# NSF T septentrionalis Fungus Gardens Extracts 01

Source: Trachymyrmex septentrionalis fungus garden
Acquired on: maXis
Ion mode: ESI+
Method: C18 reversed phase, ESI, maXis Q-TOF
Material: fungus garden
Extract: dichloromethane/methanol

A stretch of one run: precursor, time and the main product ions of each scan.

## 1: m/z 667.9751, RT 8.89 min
[215.171, 28]
[251.180, 31]
[298.151, 25]
[326.216, 39]
[345.146, 25]
[363.344, 25]
[380.206, 24]
[447.294, 26]
[449.148, 25]
[449.354, 29]
[505.335, 27]
[507.333, 27]
[519.292, 29]
[545.377, 26]
[550.490, 36]
[621.409, 32]
[633.426, 31]
[639.415, 37]
[665.294, 86]
[665.426, 39]
[665.458, 49]
[666.290, 100]

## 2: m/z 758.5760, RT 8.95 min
[184.073, 35]
[233.227, 30]
[235.214, 17]
[245.221, 24]
[257.225, 45]
[258.232, 17]
[268.260, 33]
[274.250, 45]
[275.239, 100]
[280.260, 38]
[286.275, 70]
[287.280, 46]
[292.262, 85]
[366.302, 21]
[378.330, 29]
[397.352, 18]
[542.498, 29]
[543.493, 33]
[560.501, 95]
[561.505, 21]
[575.497, 24]
[579.520, 38]

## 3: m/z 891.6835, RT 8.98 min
[401.325, 4]
[411.332, 3]
[425.386, 3]
[448.313, 3]
[449.344, 5]
[449.384, 3]
[451.320, 100]
[452.320, 31]
[453.316, 6]
[453.346, 4]
[455.313, 3]
[463.356, 60]
[464.357, 33]
[465.364, 3]
[469.331, 13]
[470.335, 5]
[481.364, 40]
[482.370, 10]
[483.370, 3]
[556.510, 3]
[570.463, 3]
[887.592, 4]

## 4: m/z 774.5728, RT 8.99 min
[184.070, 22]
[257.227, 40]
[258.229, 20]
[273.211, 17]
[274.256, 38]
[275.239, 26]
[278.255, 39]
[286.272, 100]
[290.248, 45]
[291.232, 25]
[292.231, 33]
[292.263, 22]
[294.290, 16]
[308.256, 90]
[353.297, 18]
[355.088, 17]
[384.207, 18]
[450.371, 40]
[464.368, 19]
[542.500, 41]
[543.512, 17]
[544.509, 18]

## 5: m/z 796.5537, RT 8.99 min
[184.076, 67]
[190.900, 21]
[201.031, 59]
[203.060, 41]
[237.226, 20]
[312.116, 21]
[334.262, 45]
[383.229, 29]
[404.314, 37]
[418.336, 19]
[434.341, 20]
[441.381, 50]
[452.197, 19]
[568.347, 87]
[597.380, 34]
[607.295, 22]
[612.509, 21]
[626.393, 51]
[629.412, 20]
[778.541, 77]
[793.554, 31]
[796.555, 100]

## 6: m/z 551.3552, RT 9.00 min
[185.076, 16]
[203.179, 16]
[226.112, 13]
[227.093, 14]
[229.198, 13]
[248.161, 11]
[320.295, 14]
[379.083, 11]
[379.214, 21]
[379.251, 13]
[393.129, 12]
[398.309, 13]
[409.117, 15]
[437.214, 12]
[439.231, 20]
[441.245, 12]
[468.930, 11]
[491.334, 24]
[492.337, 38]
[549.337, 15]
[549.406, 14]
[551.361, 100]

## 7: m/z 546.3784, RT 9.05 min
[173.155, 12]
[183.066, 21]
[207.066, 22]
[216.099, 11]
[237.078, 15]
[284.173, 16]
[306.173, 12]
[364.296, 11]
[376.253, 13]
[376.987, 12]
[385.104, 16]
[434.252, 72]
[435.258, 25]
[451.128, 10]
[465.223, 12]
[488.259, 14]
[489.306, 22]
[501.367, 12]
[511.931, 12]
[515.415, 12]
[544.353, 39]
[546.371, 100]

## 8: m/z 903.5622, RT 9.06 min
[173.131, 14]
[312.246, 14]
[339.193, 15]
[345.183, 18]
[470.258, 15]
[496.012, 13]
[520.253, 24]
[548.285, 19]
[575.263, 61]
[576.274, 20]
[601.521, 16]
[603.513, 17]
[606.285, 41]
[661.300, 70]
[662.300, 25]
[663.299, 21]
[745.557, 14]
[844.522, 13]
[901.544, 74]
[901.656, 20]
[901.733, 13]
[903.555, 100]

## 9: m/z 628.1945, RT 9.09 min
[223.064, 49]
[225.044, 29]
[266.139, 8]
[267.002, 13]
[281.049, 13]
[282.052, 10]
[285.008, 48]
[286.009, 20]
[299.060, 37]
[300.061, 31]
[301.060, 12]
[303.018, 12]
[341.012, 12]
[342.013, 10]
[355.069, 100]
[356.069, 39]
[357.066, 12]
[359.030, 42]
[360.035, 7]
[374.080, 8]
[625.407, 7]
[626.448, 8]

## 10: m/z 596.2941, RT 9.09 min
[178.127, 8]
[197.133, 8]
[239.092, 9]
[239.113, 9]
[276.167, 11]
[287.004, 9]
[299.117, 11]
[313.269, 8]
[327.252, 9]
[339.345, 9]
[347.276, 9]
[409.313, 9]
[436.885, 9]
[454.211, 10]
[492.211, 8]
[498.305, 9]
[502.496, 9]
[532.275, 8]
[593.269, 16]
[593.430, 12]
[594.430, 19]
[596.290, 100]

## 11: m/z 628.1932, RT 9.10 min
[223.063, 48]
[225.041, 35]
[226.041, 13]
[266.996, 21]
[281.049, 16]
[285.010, 79]
[287.003, 8]
[299.060, 38]
[300.063, 18]
[303.020, 23]
[341.024, 14]
[342.018, 10]
[355.069, 100]
[356.069, 35]
[357.068, 27]
[359.030, 48]
[360.028, 12]
[361.026, 15]
[371.102, 20]
[373.082, 13]
[429.084, 12]
[625.462, 10]

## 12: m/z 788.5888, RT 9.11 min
[181.960, 9]
[184.073, 100]
[185.074, 26]
[291.228, 12]
[296.131, 12]
[300.291, 27]
[302.286, 11]
[328.327, 12]
[373.703, 10]
[403.683, 11]
[407.296, 10]
[447.296, 11]
[459.865, 11]
[467.091, 9]
[478.333, 13]
[606.497, 10]
[619.553, 13]
[629.285, 12]
[688.615, 11]
[697.335, 11]
[703.476, 11]
[729.477, 10]

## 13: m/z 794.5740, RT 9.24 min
[184.071, 1]
[246.197, 1]
[258.240, 1]
[273.216, 1]
[290.253, 2]
[291.249, 1]
[292.249, 2]
[313.286, 1]
[338.333, 1]
[340.318, 1]
[360.330, 2]
[420.351, 1]
[493.371, 1]
[558.509, 2]
[591.518, 1]
[594.423, 1]
[613.936, 1]
[641.434, 1]
[764.519, 1]
[782.397, 1]
[791.519, 2]
[794.574, 100]

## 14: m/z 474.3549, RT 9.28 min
[233.063, 13]
[241.024, 10]
[244.107, 10]
[254.123, 10]
[302.062, 6]
[309.296, 8]
[362.232, 59]
[363.233, 11]
[366.095, 8]
[371.751, 4]
[372.309, 9]
[415.267, 13]
[435.239, 6]
[442.141, 7]
[468.901, 5]
[474.361, 100]

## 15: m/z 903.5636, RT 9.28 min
[515.241, 9]
[547.269, 40]
[548.271, 17]
[575.265, 84]
[576.269, 26]
[589.240, 8]
[591.259, 12]
[606.253, 12]
[607.252, 22]
[608.258, 20]
[624.261, 8]
[625.263, 15]
[626.267, 15]
[660.292, 12]
[661.300, 100]
[662.299, 50]
[663.316, 20]
[885.555, 8]
[886.549, 12]
[887.562, 9]
[901.540, 12]
[903.556, 52]

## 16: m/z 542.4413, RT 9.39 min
[177.099, 7]
[178.026, 9]
[201.164, 7]
[205.087, 8]
[211.024, 10]
[229.164, 7]
[265.086, 9]
[284.294, 13]
[292.187, 7]
[325.756, 12]
[366.365, 15]
[379.370, 11]
[380.388, 8]
[431.338, 11]
[488.413, 7]
[506.419, 27]
[521.355, 8]
[522.374, 9]
[524.434, 100]
[525.428, 52]
[526.466, 7]
[542.437, 51]

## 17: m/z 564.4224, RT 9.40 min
[188.116, 6]
[198.071, 5]
[282.280, 24]
[292.260, 10]
[300.300, 5]
[301.277, 6]
[309.323, 5]
[310.310, 43]
[311.313, 10]
[332.297, 5]
[370.302, 5]
[375.271, 5]
[382.092, 5]
[398.396, 5]
[429.327, 6]
[501.375, 5]
[506.524, 11]
[523.371, 6]
[524.385, 8]
[549.538, 6]
[561.430, 5]
[564.427, 100]

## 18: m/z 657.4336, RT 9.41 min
[201.070, 8]
[233.181, 10]
[259.045, 8]
[274.143, 9]
[285.089, 8]
[293.206, 14]
[331.080, 9]
[375.116, 8]
[382.282, 9]
[389.186, 8]
[389.292, 8]
[451.226, 8]
[451.356, 15]
[454.373, 9]
[517.363, 10]
[533.038, 11]
[598.480, 8]
[628.404, 8]
[637.411, 8]
[654.482, 11]
[655.380, 8]
[657.439, 100]

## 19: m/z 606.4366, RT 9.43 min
[189.117, 13]
[206.116, 14]
[235.139, 13]
[259.159, 31]
[265.258, 13]
[274.177, 15]
[276.159, 100]
[289.259, 12]
[294.182, 13]
[300.283, 15]
[301.212, 17]
[322.166, 27]
[336.055, 14]
[336.181, 50]
[337.177, 42]
[364.173, 20]
[434.286, 37]
[435.280, 14]
[446.363, 14]
[449.300, 13]
[579.289, 15]
[606.439, 40]

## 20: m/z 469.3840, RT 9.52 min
[199.143, 7]
[202.168, 4]
[212.991, 12]
[214.166, 10]
[232.997, 6]
[239.232, 5]
[244.219, 8]
[264.113, 6]
[269.223, 6]
[269.258, 5]
[281.227, 6]
[287.163, 7]
[302.090, 5]
[323.314, 7]
[363.309, 6]
[387.738, 5]
[394.141, 5]
[397.330, 8]
[403.793, 7]
[422.239, 10]
[467.343, 6]
[469.388, 100]

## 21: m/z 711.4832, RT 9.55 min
[189.162, 20]
[225.124, 18]
[245.138, 20]
[257.227, 37]
[259.178, 19]
[259.243, 42]
[261.147, 20]
[262.252, 100]
[269.226, 21]
[287.230, 27]
[297.217, 44]
[324.266, 19]
[325.216, 31]
[330.271, 20]
[343.230, 36]
[361.247, 41]
[443.299, 18]
[516.476, 32]
[565.385, 20]
[619.475, 18]
[620.474, 18]
[648.474, 23]

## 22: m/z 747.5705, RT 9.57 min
[184.074, 5]
[232.136, 6]
[241.076, 6]
[243.077, 5]
[244.204, 6]
[252.085, 6]
[291.321, 5]
[323.182, 5]
[338.097, 5]
[345.131, 6]
[437.118, 5]
[447.310, 6]
[571.498, 5]
[604.532, 7]
[607.249, 5]
[635.444, 14]
[636.454, 6]
[685.486, 5]
[744.535, 5]
[745.480, 9]
[745.556, 12]
[747.573, 100]

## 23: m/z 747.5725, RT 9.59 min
[172.996, 5]
[204.177, 4]
[217.154, 4]
[277.208, 4]
[375.012, 4]
[381.357, 4]
[401.275, 5]
[415.210, 7]
[417.298, 6]
[423.282, 4]
[505.329, 5]
[551.531, 7]
[576.442, 5]
[593.399, 7]
[600.511, 5]
[604.538, 6]
[635.454, 8]
[686.478, 8]
[688.444, 4]
[745.505, 9]
[745.557, 12]
[747.571, 100]

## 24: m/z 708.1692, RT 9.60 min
[225.045, 13]
[267.000, 21]
[283.049, 18]
[284.032, 11]
[300.063, 11]
[301.060, 30]
[303.223, 12]
[310.322, 11]
[342.015, 15]
[355.065, 23]
[356.072, 17]
[357.072, 37]
[358.062, 13]
[360.029, 14]
[361.022, 23]
[362.998, 13]
[413.273, 15]
[429.119, 17]
[441.157, 12]
[705.440, 13]
[706.633, 11]
[708.170, 100]

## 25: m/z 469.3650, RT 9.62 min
[172.012, 11]
[189.162, 9]
[192.184, 17]
[203.175, 6]
[217.198, 7]
[253.080, 8]
[257.227, 6]
[291.192, 7]
[301.233, 7]
[361.815, 8]
[384.222, 8]
[405.355, 7]
[406.388, 8]
[407.388, 6]
[411.398, 10]
[412.356, 6]
[424.290, 6]
[466.379, 8]
[467.221, 8]
[467.268, 7]
[467.340, 8]
[469.368, 100]

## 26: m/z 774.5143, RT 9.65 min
[184.072, 4]
[189.172, 5]
[214.050, 5]
[289.172, 5]
[291.230, 5]
[301.078, 6]
[307.177, 4]
[334.170, 12]
[349.249, 5]
[352.179, 8]
[353.274, 5]
[354.207, 5]
[410.362, 5]
[581.463, 5]
[693.978, 5]
[696.516, 5]
[712.476, 6]
[714.492, 27]
[721.617, 4]
[772.510, 15]
[772.577, 7]
[774.510, 100]

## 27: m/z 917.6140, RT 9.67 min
[259.169, 7]
[415.175, 92]
[416.180, 25]
[471.237, 100]
[472.238, 27]
[473.241, 6]
[527.300, 74]
[528.304, 32]
[563.227, 36]
[564.229, 11]
[581.238, 42]
[582.239, 11]
[583.364, 9]
[584.363, 6]
[619.291, 22]
[620.293, 8]
[637.302, 6]
[639.429, 6]
[675.351, 26]
[676.352, 8]
[731.416, 21]
[732.419, 10]

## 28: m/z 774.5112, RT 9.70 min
[172.136, 5]
[226.117, 5]
[233.150, 3]
[253.197, 4]
[273.169, 4]
[277.102, 3]
[285.005, 3]
[288.156, 9]
[297.130, 4]
[304.165, 4]
[306.170, 5]
[334.165, 13]
[354.182, 4]
[513.385, 4]
[654.472, 4]
[663.389, 8]
[712.487, 4]
[713.475, 6]
[714.498, 28]
[715.493, 12]
[772.504, 12]
[774.515, 100]

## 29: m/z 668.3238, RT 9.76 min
[190.170, 13]
[218.153, 16]
[234.153, 23]
[238.139, 12]
[240.067, 11]
[248.123, 12]
[261.231, 13]
[262.144, 11]
[264.264, 13]
[279.137, 12]
[308.149, 33]
[340.216, 12]
[375.408, 12]
[423.355, 15]
[430.156, 12]
[483.382, 100]
[484.386, 61]
[505.362, 37]
[545.273, 11]
[552.388, 15]
[648.611, 14]
[666.650, 15]

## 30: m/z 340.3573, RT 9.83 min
[177.088, 15]
[204.868, 11]
[242.252, 6]
[256.264, 38]
[257.271, 11]
[296.232, 10]
[296.335, 20]
[338.329, 12]
[340.354, 100]

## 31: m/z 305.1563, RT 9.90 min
[233.900, 12]
[239.244, 4]
[240.864, 16]
[249.165, 6]
[264.054, 12]
[290.127, 13]
[303.143, 9]
[305.153, 100]

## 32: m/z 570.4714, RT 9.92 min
[180.064, 11]
[208.142, 8]
[244.142, 12]
[282.281, 23]
[283.273, 9]
[293.164, 10]
[311.313, 11]
[347.171, 8]
[351.337, 8]
[361.305, 10]
[371.221, 9]
[395.401, 10]
[486.360, 8]
[534.448, 27]
[535.443, 12]
[536.454, 8]
[543.400, 9]
[552.461, 100]
[553.463, 37]
[568.500, 8]
[568.569, 8]
[570.468, 80]

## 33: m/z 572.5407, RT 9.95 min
[176.095, 46]
[191.181, 20]
[197.022, 37]
[249.106, 21]
[274.256, 33]
[304.174, 30]
[309.233, 17]
[316.199, 21]
[348.194, 22]
[416.182, 22]
[419.407, 19]
[431.302, 18]
[439.210, 19]
[441.207, 22]
[453.488, 22]
[497.422, 18]
[552.456, 75]
[553.452, 23]
[555.355, 26]
[569.468, 18]
[570.462, 28]
[572.538, 100]

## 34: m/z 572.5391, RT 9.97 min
[175.088, 20]
[190.104, 20]
[233.245, 17]
[251.041, 14]
[305.321, 13]
[306.952, 11]
[328.082, 10]
[363.162, 12]
[371.213, 11]
[398.322, 22]
[412.409, 12]
[434.282, 11]
[440.212, 24]
[441.210, 11]
[457.182, 16]
[504.443, 10]
[514.448, 10]
[519.405, 13]
[552.454, 16]
[556.417, 13]
[569.381, 12]
[572.536, 100]

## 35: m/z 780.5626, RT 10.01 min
[184.078, 30]
[277.212, 31]
[286.010, 24]
[299.063, 54]
[300.059, 39]
[301.058, 24]
[323.160, 31]
[355.069, 100]
[356.075, 81]
[359.030, 33]
[371.103, 27]
[372.105, 74]
[373.097, 50]
[430.103, 42]
[431.082, 35]
[445.124, 24]
[447.126, 30]
[551.375, 24]
[563.432, 25]
[722.627, 80]
[723.628, 32]
[776.544, 24]

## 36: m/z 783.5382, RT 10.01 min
[184.072, 30]
[203.128, 15]
[247.152, 13]
[255.147, 13]
[319.210, 15]
[356.061, 13]
[357.067, 26]
[359.073, 12]
[360.024, 11]
[372.103, 14]
[373.106, 24]
[375.094, 19]
[405.345, 12]
[407.251, 11]
[449.128, 13]
[527.077, 14]
[577.413, 13]
[581.420, 15]
[697.456, 12]
[706.539, 14]
[722.616, 37]
[781.187, 100]

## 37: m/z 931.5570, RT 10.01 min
[275.210, 18]
[286.006, 26]
[357.072, 30]
[360.037, 18]
[523.180, 18]
[543.285, 17]
[552.259, 18]
[565.244, 100]
[566.248, 79]
[567.244, 17]
[595.248, 18]
[639.278, 36]
[649.497, 17]
[653.262, 57]
[654.256, 48]
[655.269, 23]
[779.947, 20]
[845.539, 16]
[900.561, 26]
[928.663, 18]
[929.227, 17]
[931.553, 39]

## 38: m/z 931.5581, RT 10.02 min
[177.130, 16]
[301.058, 15]
[342.025, 16]
[358.102, 17]
[439.296, 14]
[445.108, 15]
[551.270, 14]
[565.248, 73]
[566.249, 72]
[580.244, 16]
[589.242, 16]
[593.234, 22]
[594.235, 17]
[621.227, 31]
[623.254, 14]
[639.282, 31]
[652.243, 16]
[653.260, 100]
[654.268, 49]
[844.567, 24]
[917.578, 18]
[929.225, 33]

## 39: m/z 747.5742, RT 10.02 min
[197.078, 5]
[205.130, 6]
[219.210, 6]
[225.164, 5]
[242.083, 8]
[257.219, 6]
[259.168, 5]
[277.206, 5]
[281.228, 5]
[299.062, 8]
[325.116, 5]
[351.183, 5]
[361.036, 6]
[363.023, 6]
[423.333, 5]
[466.126, 5]
[627.503, 8]
[633.433, 25]
[730.566, 5]
[730.615, 5]
[745.553, 100]
[747.574, 65]

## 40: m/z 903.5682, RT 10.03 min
[220.143, 14]
[442.253, 14]
[515.269, 14]
[542.381, 14]
[545.221, 16]
[562.215, 13]
[564.260, 18]
[575.262, 14]
[591.259, 15]
[605.233, 40]
[606.230, 19]
[607.259, 33]
[608.250, 15]
[622.251, 19]
[623.253, 95]
[624.247, 31]
[625.265, 47]
[626.250, 16]
[885.537, 28]
[900.594, 16]
[900.654, 14]
[903.562, 100]

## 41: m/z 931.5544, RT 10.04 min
[433.083, 10]
[549.283, 7]
[565.246, 69]
[566.245, 45]
[567.259, 18]
[568.265, 8]
[621.242, 17]
[626.267, 10]
[639.275, 9]
[652.257, 10]
[653.259, 100]
[654.260, 43]
[655.268, 11]
[657.285, 11]
[844.553, 11]
[879.594, 9]
[900.523, 8]
[903.588, 9]
[904.562, 11]
[914.503, 9]
[929.223, 9]
[931.557, 34]

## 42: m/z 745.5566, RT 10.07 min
[197.128, 4]
[217.095, 5]
[239.063, 4]
[241.073, 7]
[242.072, 6]
[255.194, 4]
[263.269, 5]
[276.124, 4]
[288.197, 5]
[290.156, 5]
[301.243, 4]
[308.189, 4]
[365.220, 4]
[379.295, 4]
[435.107, 4]
[472.336, 4]
[498.358, 4]
[543.482, 5]
[568.458, 4]
[633.435, 14]
[743.522, 8]
[745.558, 100]

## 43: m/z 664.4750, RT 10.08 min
[205.025, 17]
[217.192, 20]
[227.210, 15]
[228.160, 16]
[279.233, 18]
[337.149, 24]
[350.198, 18]
[353.261, 15]
[397.339, 20]
[403.308, 17]
[421.328, 21]
[457.303, 16]
[465.375, 15]
[492.330, 23]
[495.260, 32]
[551.321, 16]
[551.370, 25]
[552.341, 48]
[553.352, 34]
[661.566, 18]
[662.488, 51]
[664.477, 100]

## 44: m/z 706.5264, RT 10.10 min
[177.123, 19]
[227.195, 23]
[255.234, 21]
[279.237, 17]
[280.206, 20]
[283.279, 20]
[286.009, 19]
[307.216, 18]
[327.272, 19]
[352.149, 21]
[421.351, 16]
[428.358, 20]
[438.274, 16]
[482.301, 23]
[531.339, 24]
[563.498, 24]
[574.329, 20]
[594.401, 62]
[595.408, 27]
[649.533, 16]
[677.420, 18]
[706.521, 100]

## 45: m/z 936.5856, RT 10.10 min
[566.249, 80]
[567.250, 100]
[568.260, 30]
[593.239, 22]
[594.248, 42]
[607.254, 43]
[609.274, 22]
[622.234, 27]
[639.276, 99]
[640.284, 62]
[653.257, 46]
[654.270, 88]
[655.257, 22]
[656.273, 43]
[657.290, 93]
[658.283, 44]
[899.533, 23]
[917.584, 30]
[918.581, 22]
[933.567, 32]
[934.191, 22]
[934.560, 23]

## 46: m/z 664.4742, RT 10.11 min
[215.101, 15]
[262.137, 12]
[276.098, 15]
[288.131, 13]
[324.150, 10]
[335.215, 16]
[348.309, 11]
[354.233, 11]
[373.253, 16]
[396.236, 18]
[397.264, 11]
[440.224, 23]
[475.329, 14]
[487.145, 15]
[527.399, 11]
[550.367, 24]
[551.317, 10]
[552.351, 100]
[553.362, 24]
[555.980, 10]
[662.489, 36]
[664.473, 77]

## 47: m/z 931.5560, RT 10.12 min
[565.244, 100]
[566.248, 61]
[567.250, 22]
[593.230, 8]
[594.251, 6]
[621.226, 16]
[625.275, 8]
[639.278, 19]
[640.289, 11]
[653.256, 94]
[654.261, 31]
[655.257, 10]
[655.309, 11]
[657.298, 20]
[845.099, 6]
[845.589, 6]
[900.509, 7]
[915.537, 11]
[917.580, 7]
[929.491, 6]
[929.531, 8]
[931.557, 27]

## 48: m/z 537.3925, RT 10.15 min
[187.152, 4]
[201.167, 4]
[238.219, 4]
[239.098, 5]
[239.198, 4]
[252.234, 4]
[255.233, 4]
[281.300, 6]
[282.282, 21]
[283.285, 9]
[389.176, 4]
[412.269, 3]
[416.034, 3]
[446.344, 4]
[469.325, 4]
[477.376, 3]
[493.440, 3]
[505.368, 100]
[506.367, 33]
[507.363, 3]
[519.410, 3]
[537.385, 11]

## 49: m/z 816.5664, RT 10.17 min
[184.070, 11]
[233.114, 10]
[284.120, 10]
[290.135, 12]
[334.173, 9]
[362.159, 32]
[390.227, 8]
[402.175, 10]
[508.192, 12]
[538.154, 9]
[567.346, 11]
[595.476, 9]
[754.534, 9]
[756.543, 22]
[757.534, 9]
[760.976, 10]
[794.567, 10]
[799.074, 10]
[813.387, 12]
[814.536, 46]
[815.047, 17]
[816.557, 100]

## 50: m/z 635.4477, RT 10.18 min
[183.096, 11]
[213.166, 8]
[236.126, 11]
[263.053, 8]
[325.106, 9]
[349.199, 12]
[419.993, 7]
[437.324, 7]
[473.371, 6]
[494.414, 7]
[519.349, 7]
[521.305, 12]
[523.321, 33]
[524.026, 8]
[531.328, 8]
[579.257, 7]
[579.388, 7]
[581.230, 6]
[632.512, 11]
[633.428, 40]
[633.526, 10]
[635.454, 100]

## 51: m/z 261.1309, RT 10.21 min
[184.106, 8]
[184.966, 18]
[202.145, 5]
[232.848, 16]
[238.886, 16]
[261.133, 100]

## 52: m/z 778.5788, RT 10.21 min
[184.074, 1]
[213.143, 1]
[299.061, 1]
[302.175, 1]
[314.956, 1]
[333.209, 1]
[355.069, 1]
[356.071, 2]
[359.037, 2]
[373.078, 1]
[429.083, 1]
[431.095, 1]
[435.286, 1]
[496.325, 1]
[595.741, 1]
[598.523, 1]
[600.600, 1]
[619.461, 1]
[694.005, 1]
[775.528, 1]
[776.535, 1]
[778.580, 100]

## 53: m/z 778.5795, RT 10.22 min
[182.096, 1]
[210.088, 1]
[226.164, 1]
[268.983, 1]
[306.137, 1]
[307.069, 1]
[341.019, 1]
[355.069, 1]
[357.059, 1]
[360.024, 1]
[371.100, 1]
[385.271, 1]
[413.360, 1]
[421.251, 1]
[436.145, 1]
[612.421, 1]
[613.775, 1]
[663.432, 1]
[774.570, 1]
[775.528, 1]
[776.547, 2]
[778.580, 100]

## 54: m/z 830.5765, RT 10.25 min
[192.183, 8]
[239.088, 8]
[279.120, 7]
[323.180, 8]
[335.165, 14]
[350.146, 8]
[407.243, 10]
[409.354, 14]
[410.350, 13]
[427.267, 8]
[427.362, 7]
[522.182, 11]
[532.179, 8]
[561.485, 8]
[615.476, 9]
[632.563, 7]
[650.570, 22]
[658.413, 7]
[704.235, 7]
[770.555, 13]
[828.549, 9]
[830.575, 100]

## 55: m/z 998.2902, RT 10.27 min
[223.067, 8]
[266.996, 9]
[281.049, 14]
[297.083, 12]
[299.059, 49]
[341.016, 11]
[355.070, 100]
[356.071, 17]
[357.066, 21]
[359.025, 36]
[360.025, 8]
[371.102, 42]
[372.098, 7]
[373.082, 23]
[374.077, 6]
[415.040, 8]
[417.035, 7]
[429.092, 51]
[430.084, 8]
[431.085, 16]
[445.122, 32]
[503.104, 7]

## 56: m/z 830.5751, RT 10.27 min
[260.147, 8]
[288.176, 7]
[292.297, 8]
[325.119, 8]
[334.162, 14]
[335.172, 9]
[337.258, 7]
[340.105, 7]
[383.078, 8]
[391.213, 8]
[408.258, 7]
[413.264, 8]
[415.224, 8]
[426.355, 7]
[427.352, 13]
[456.372, 8]
[522.188, 10]
[523.038, 7]
[631.609, 8]
[723.321, 8]
[828.552, 11]
[830.570, 100]

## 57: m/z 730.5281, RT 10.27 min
[191.172, 11]
[193.087, 13]
[199.049, 9]
[199.110, 12]
[228.087, 10]
[230.113, 20]
[231.212, 10]
[237.076, 33]
[239.090, 36]
[240.095, 21]
[255.088, 20]
[257.102, 15]
[261.149, 10]
[277.129, 10]
[281.049, 9]
[340.211, 14]
[368.186, 9]
[422.249, 11]
[618.390, 14]
[708.595, 11]
[728.511, 17]
[730.523, 100]

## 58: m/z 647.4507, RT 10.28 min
[211.060, 11]
[211.089, 15]
[212.065, 13]
[219.164, 11]
[229.074, 13]
[230.074, 11]
[231.019, 11]
[246.123, 15]
[261.136, 14]
[263.226, 14]
[286.153, 13]
[287.147, 25]
[289.177, 11]
[294.127, 11]
[296.204, 11]
[308.196, 15]
[378.225, 14]
[423.213, 23]
[475.350, 13]
[535.318, 30]
[588.440, 16]
[647.442, 100]

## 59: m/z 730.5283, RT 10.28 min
[193.086, 18]
[239.092, 100]
[257.107, 43]
[259.095, 14]
[294.133, 61]
[312.217, 14]
[340.208, 15]
[377.315, 14]
[381.314, 14]
[391.281, 36]
[417.298, 15]
[477.317, 35]
[539.411, 13]
[551.491, 13]
[558.389, 30]
[559.400, 14]
[589.524, 12]
[604.385, 14]
[616.389, 17]
[619.391, 13]
[728.504, 72]
[730.520, 95]

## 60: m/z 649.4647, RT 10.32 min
[211.066, 7]
[213.072, 9]
[214.085, 10]
[217.120, 5]
[237.117, 5]
[239.085, 4]
[281.251, 4]
[299.056, 4]
[325.182, 4]
[335.260, 4]
[374.184, 5]
[407.225, 6]
[426.232, 4]
[477.318, 5]
[479.845, 4]
[507.393, 3]
[535.322, 6]
[537.339, 29]
[538.340, 7]
[587.417, 4]
[647.449, 46]
[649.466, 100]

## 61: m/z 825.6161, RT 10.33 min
[219.173, 9]
[244.173, 6]
[288.158, 10]
[306.163, 14]
[316.156, 13]
[323.198, 15]
[324.209, 7]
[334.167, 100]
[335.167, 13]
[340.107, 6]
[350.158, 9]
[350.196, 8]
[352.176, 52]
[353.179, 12]
[368.170, 7]
[399.248, 7]
[403.239, 6]
[417.236, 6]
[473.308, 11]
[474.312, 8]
[529.355, 6]
[566.332, 14]

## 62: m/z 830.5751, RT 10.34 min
[199.148, 3]
[279.125, 3]
[288.161, 3]
[289.161, 3]
[316.153, 6]
[327.059, 4]
[334.164, 6]
[353.181, 4]
[395.382, 3]
[658.435, 3]
[718.437, 3]
[755.492, 11]
[756.500, 8]
[757.520, 6]
[768.540, 4]
[770.551, 12]
[772.525, 3]
[772.564, 3]
[775.551, 6]
[826.600, 3]
[828.559, 13]
[830.576, 100]

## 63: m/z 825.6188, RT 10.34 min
[288.159, 11]
[306.172, 10]
[316.149, 10]
[323.198, 10]
[332.148, 10]
[334.165, 100]
[335.169, 17]
[352.174, 38]
[353.181, 9]
[354.184, 8]
[427.348, 9]
[473.298, 16]
[474.309, 14]
[482.328, 6]
[529.365, 26]
[530.372, 8]
[554.020, 7]
[566.323, 10]
[567.336, 8]
[569.431, 18]
[570.439, 7]
[755.499, 8]
